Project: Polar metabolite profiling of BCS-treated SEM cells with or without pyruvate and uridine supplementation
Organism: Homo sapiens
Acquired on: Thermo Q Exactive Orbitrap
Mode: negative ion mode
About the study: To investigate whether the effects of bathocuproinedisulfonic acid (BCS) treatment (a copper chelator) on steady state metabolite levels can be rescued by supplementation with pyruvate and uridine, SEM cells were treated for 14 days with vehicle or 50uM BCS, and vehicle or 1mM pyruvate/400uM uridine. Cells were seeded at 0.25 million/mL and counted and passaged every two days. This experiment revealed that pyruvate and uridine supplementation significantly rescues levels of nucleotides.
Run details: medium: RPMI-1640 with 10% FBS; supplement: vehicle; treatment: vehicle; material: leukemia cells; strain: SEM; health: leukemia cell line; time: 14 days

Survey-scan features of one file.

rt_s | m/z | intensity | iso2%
542 | 175.017 | 3.1e7 | -
542 | 175.088 | 7.5e6 | -
542 | 406.009 | 2.6e6 | -
544 | 71.014 | 2.6e6 | -
545 | 86.000 | 3.0e6 | -
545 | 85.029 | 2.3e6 | -
547 | 175.025 | 3.5e9 | -
547 | 115.003 | 8.6e7 | 1
547 | 87.009 | 2.1e7 | -
550 | 177.029 | 4.3e7 | -
550 | 175.017 | 2.5e7 | -
550 | 353.062 | 3.2e6 | -
550 | 375.002 | 2.0e6 | -
551 | 394.965 | 1.6e7 | 9
551 | 306.985 | 1.5e6 | 7
553 | 174.959 | 3.4e6 | -
553 | 112.988 | 2.1e6 | -
554 | 351.057 | 9.6e7 | -
554 | 175.017 | 2.4e7 | -
554 | 373.039 | 6.0e6 | -
554 | 331.072 | 3.5e6 | -
554 | 99.009 | 3.3e6 | -
556 | 175.032 | 3.4e7 | -
556 | 175.085 | 1.1e7 | -
556 | 113.024 | 5.4e6 | -
556 | 178.032 | 3.7e6 | -
557 | 145.062 | 2.1e6 | -
558 | 127.004 | 7.6e6 | -
558 | 838.140 | 1.6e6 | -
558 | 131.035 | 1.5e6 | -
560 | 175.017 | 2.1e7 | -
561 | 175.018 | 1.4e7 | -
561 | 360.046 | 3.6e6 | -
564 | 358.046 | 5.8e6 | -
566 | 359.043 | 2.2e7 | -
566 | 175.029 | 3.8e7 | -
567 | 111.009 | 3.3e6 | -
568 | 406.008 | 8.4e6 | 4
569 | 375.038 | 5.6e6 | 4
569 | 385.062 | 5.6e6 | 5
569 | 135.030 | 5.5e6 | -
569 | 573.031 | 4.2e6 | 5
569 | 229.976 | 4.2e6 | 5
569 | 393.048 | 3.7e6 | 3
569 | 182.009 | 3.0e6 | -
569 | 396.998 | 2.5e6 | -
569 | 391.032 | 2.4e6 | -
569 | 374.041 | 1.9e6 | -
570 | 138.020 | 4.9e6 | -
572 | 309.019 | 2.6e6 | 3
575 | 135.030 | 3.9e6 | -
576 | 99.009 | 1.7e6 | -
578 | 367.052 | 1.2e7 | 3
578 | 277.943 | 2.5e6 | -
579 | 146.046 | 7.0e7 | 1
579 | 128.035 | 9.9e6 | -
579 | 147.049 | 4.1e6 | -
579 | 152.060 | 1.5e6 | -
581 | 214.048 | 1.6e6 | -
585 | 174.041 | 8.8e6 | 1
590 | 96.969 | 5.4e6 | -
590 | 182.059 | 4.7e6 | -
590 | 244.059 | 3.1e6 | 2
590 | 132.030 | 2.2e6 | -
590 | 137.041 | 1.5e6 | -
594 | 75.009 | 1.8e6 | -
597 | 506.058 | 3.9e6 | 8
597 | 503.054 | 2.1e7 | 9
597 | 304.061 | 7.2e6 | 4
600 | 171.006 | 2.8e6 | -
602 | 87.009 | 9.4e6 | -
605 | 111.009 | 5.2e6 | -
606 | 85.029 | 2.3e6 | -
607 | 117.019 | 2.7e6 | -
609 | 383.047 | 4.2e6 | -
609 | 191.020 | 4.5e7 | 2
609 | 147.030 | 4.0e7 | 1
609 | 129.019 | 2.9e7 | 1
609 | 209.030 | 1.6e7 | 2
609 | 409.043 | 1.4e7 | 4
609 | 87.009 | 1.1e7 | 1
609 | 427.054 | 1.1e7 | -
609 | 401.057 | 7.3e6 | 4
609 | 391.032 | 5.5e6 | 4
609 | 419.068 | 5.2e6 | 4
609 | 165.040 | 4.3e6 | -
609 | 99.009 | 3.7e6 | -
609 | 408.047 | 3.7e6 | -
609 | 426.955 | 1.5e6 | 10
610 | 426.022 | 3.0e6 | 3
610 | 101.024 | 2.9e6 | -
613 | 426.057 | 2.5e6 | -
613 | 428.057 | 1.6e6 | -
613 | 606.074 | 5.8e6 | 5
616 | 94.980 | 3.8e6 | -
618 | 245.971 | 1.9e6 | -
619 | 425.038 | 2.0e6 | -
619 | 407.027 | 1.5e6 | -
623 | 91.022 | 1.6e6 | -
624 | 163.025 | 4.6e6 | 1
624 | 207.014 | 3.9e6 | -
624 | 75.009 | 3.1e6 | -
624 | 145.014 | 2.9e6 | -
627 | 175.025 | 5.8e7 | 1
627 | 394.965 | 6.0e6 | 9
639 | 394.965 | 9.8e6 | 8
639 | 135.030 | 3.0e6 | -
641 | 179.056 | 1.5e7 | 1
641 | 173.009 | 4.4e6 | -
641 | 365.036 | 1.5e6 | -
644 | 133.014 | 2.8e7 | 1
644 | 115.004 | 2.9e6 | -
658 | 437.019 | 1.5e6 | 4
659 | 135.030 | 7.6e7 | 1
659 | 423.022 | 4.4e7 | 3
659 | 207.014 | 1.7e7 | 2
659 | 422.026 | 1.1e7 | -
665 | 565.049 | 3.3e6 | 5
665 | 263.475 | 1.8e6 | -
666 | 505.988 | 9.8e6 | 3
667 | 527.957 | 2.9e6 | 15
670 | 363.038 | 1.6e6 | -
676 | 94.980 | 3.1e6 | -
702 | 88.988 | 3.1e6 | -
704 | 165.040 | 7.4e6 | 1
704 | 209.030 | 3.7e6 | 2
708 | 88.988 | 1.4e7 | 1
719 | 409.043 | 2.1e6 | 3
719 | 96.960 | 1.7e6 | -
719 | 91.022 | 1.4e6 | -
723 | 482.961 | 2.5e6 | 4
725 | 154.014 | 7.8e6 | -
725 | 216.015 | 2.6e6 | -
725 | 124.016 | 1.9e6 | -
731 | 191.020 | 1.3e7 | 2
731 | 111.009 | 1.4e6 | -
737 | 108.004 | 1.6e6 | -
739 | 138.020 | 1.7e6 | -
740 | 213.981 | 9.5e6 | 4
740 | 94.980 | 2.5e6 | -
742 | 197.987 | 3.8e8 | 5
742 | 153.997 | 7.3e7 | 4
742 | 123.999 | 1.1e7 | 5
742 | 106.996 | 5.6e6 | 8
742 | 152.989 | 5.6e6 | 9
742 | 151.994 | 2.2e6 | 25
742 | 122.991 | 2.2e6 | 22
743 | 197.996 | 2.8e6 | -
745 | 129.019 | 2.1e6 | -
745 | 197.994 | 1.8e6 | -
748 | 169.992 | 1.7e6 | 6
751 | 94.981 | 2.5e6 | -
753 | 129.019 | 3.0e6 | -
753 | 173.009 | 2.8e6 | -
759 | 91.022 | 1.5e6 | -
768 | 116.983 | 1.9e6 | -
773 | 216.015 | 5.5e6 | -
774 | 198.004 | 2.8e6 | -
787 | 189.004 | 1.4e6 | -
823 | 320.062 | 9.0e6 | 3
823 | 302.052 | 4.4e6 | 2
848 | 173.104 | 2.2e6 | -
853 | 94.981 | 2.2e6 | -
864 | 91.022 | 1.4e6 | -
879 | 94.981 | 2.2e6 | -
912 | 94.981 | 2.3e6 | -
917 | 411.963 | 3.3e6 | -
920 | 412.955 | 1.5e6 | 3
921 | 410.960 | 2.0e7 | -
977 | 91.022 | 1.5e6 | -
981 | 94.981 | 2.1e6 | -
1010 | 91.022 | 1.5e6 | -
1049 | 394.965 | 1.7e6 | 8
1066 | 94.980 | 2.2e6 | -
1068 | 140.978 | 1.9e6 | -
1072 | 100.985 | 1.1e7 | -
1073 | 376.907 | 2.3e6 | -
1073 | 652.791 | 2.2e6 | -
1075 | 270.942 | 3.0e6 | -
1075 | 204.971 | 2.8e6 | -
1075 | 310.935 | 2.6e6 | -
1075 | 145.983 | 1.9e6 | -
1075 | 368.384 | 1.6e6 | -
1075 | 758.758 | 1.4e6 | -
1076 | 416.899 | 1.8e6 | -
1076 | 400.868 | 5.3e7 | -
1076 | 334.896 | 4.8e7 | 2
1076 | 367.882 | 1.6e7 | -
1076 | 824.729 | 1.1e7 | -
1076 | 718.764 | 7.7e6 | -
1076 | 665.780 | 4.0e6 | -
1076 | 738.759 | 4.0e6 | -
1076 | 632.795 | 3.8e6 | -
1076 | 685.779 | 3.7e6 | -
1076 | 771.748 | 3.6e6 | -
1076 | 312.914 | 2.0e6 | -
1076 | 348.387 | 1.7e6 | -
1076 | 897.708 | 1.6e6 | -
1077 | 559.815 | 3.7e6 | -
1078 | 228.932 | 7.7e7 | 1
